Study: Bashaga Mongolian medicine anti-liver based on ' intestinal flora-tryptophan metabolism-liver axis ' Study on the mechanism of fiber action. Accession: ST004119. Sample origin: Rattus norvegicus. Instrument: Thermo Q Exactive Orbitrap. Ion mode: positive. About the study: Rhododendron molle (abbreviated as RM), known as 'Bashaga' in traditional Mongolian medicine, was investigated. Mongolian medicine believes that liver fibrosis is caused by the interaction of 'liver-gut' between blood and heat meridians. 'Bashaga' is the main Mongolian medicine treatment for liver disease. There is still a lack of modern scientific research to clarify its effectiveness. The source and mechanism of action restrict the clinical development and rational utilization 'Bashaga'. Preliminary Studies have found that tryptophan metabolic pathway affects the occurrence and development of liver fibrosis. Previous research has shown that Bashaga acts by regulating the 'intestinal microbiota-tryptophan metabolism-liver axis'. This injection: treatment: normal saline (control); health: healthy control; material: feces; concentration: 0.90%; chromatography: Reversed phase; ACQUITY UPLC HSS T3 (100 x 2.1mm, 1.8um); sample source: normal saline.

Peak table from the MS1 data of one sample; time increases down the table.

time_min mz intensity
8.36 454.2937 1.4e6
8.36 411.3632 8.2e5
8.36 401.3055 7.9e5
8.36 522.3566 5.0e5
8.36 349.2353 3.9e5
8.36 353.2689 3.6e5
8.36 389.2487 3.4e5
8.36 393.3520 3.0e5
8.36 418.2696 2.8e5
8.36 760.5050 2.0e5
8.36 391.2846 1.8e5
8.36 354.9321 1.5e5
8.36 360.7296 1.4e5
8.36 721.3244 1.1e5
8.36 283.2636 1.0e5
8.36 659.4047 9.8e4
8.36 806.4879 9.5e4
8.36 304.3004 9.4e4
8.40 383.2949 1.5e6
8.40 423.3261 1.3e6
8.40 177.1641 8.7e5
8.40 774.4848 6.4e5
8.40 387.2896 5.8e5
8.40 369.2793 4.8e5
8.40 399.2721 4.5e5
8.40 247.1697 3.1e5
8.40 195.1749 1.3e5
8.40 111.0247 1.3e5
8.40 188.9790 9.6e4
8.40 349.2740 9.5e4
8.43 410.3117 1.3e6
8.43 351.2897 9.8e5
8.43 747.4432 4.2e5
8.43 319.2250 3.2e5
8.43 355.2842 2.7e5
8.43 464.2835 2.3e5
8.43 415.2675 1.9e5
8.43 579.2928 1.4e5
8.43 251.1644 1.4e5
8.43 267.9785 1.3e5
8.43 329.1576 1.2e5
8.43 527.8498 1.2e5
8.47 409.3315 1.8e6
8.47 361.2742 9.1e5
8.47 359.2584 8.4e5
8.47 452.3137 6.4e5
8.47 398.2427 6.4e5
8.47 391.3211 4.6e5
8.47 375.2529 3.6e5
8.47 330.3005 1.9e5
8.47 282.9107 1.5e5
8.47 661.4059 1.0e5
8.47 456.2802 9.2e4
8.51 366.2853 1.1e6
8.51 515.3196 7.8e5
8.51 313.2738 6.9e5
8.51 331.2846 4.1e5
8.51 371.2409 3.4e5
8.51 151.0757 2.5e5
8.54 296.2587 1.2e6
8.54 363.2897 1.0e6
8.54 267.1957 7.5e5
8.54 401.2690 6.2e5
8.54 400.2611 5.6e5
8.54 399.2533 4.9e5
8.54 191.1068 4.3e5
8.54 445.3680 3.3e5
8.54 422.2431 3.0e5
8.54 433.3320 2.7e5
8.54 499.3401 1.9e5
8.58 775.4384 6.7e5
8.58 395.2409 3.3e5
8.58 205.1227 3.1e5
8.58 305.2476 2.7e5
8.58 167.9989 1.2e5
8.62 338.2694 1.4e6
8.62 121.0288 1.1e6
8.62 345.2043 7.4e5
8.62 261.2215 7.2e5
8.62 301.1412 6.9e5
8.62 112.5201 5.6e5
8.62 322.2592 5.1e5
8.62 394.1892 3.9e5
8.62 305.2324 3.7e5
8.62 110.5222 3.1e5
8.62 313.2199 2.6e5
8.62 134.0603 1.9e5
8.62 453.3363 1.8e5
8.62 160.9839 1.7e5
8.62 101.5093 1.6e5
8.65 344.2800 1.8e6
8.65 212.1436 8.4e5
8.65 353.1625 7.8e5
8.65 732.5101 5.3e5
8.65 326.1968 4.4e5
8.65 395.2773 4.2e5
8.65 382.4410 2.8e5
8.65 326.2693 2.5e5
8.65 401.3420 1.8e5
8.65 142.9914 1.5e5
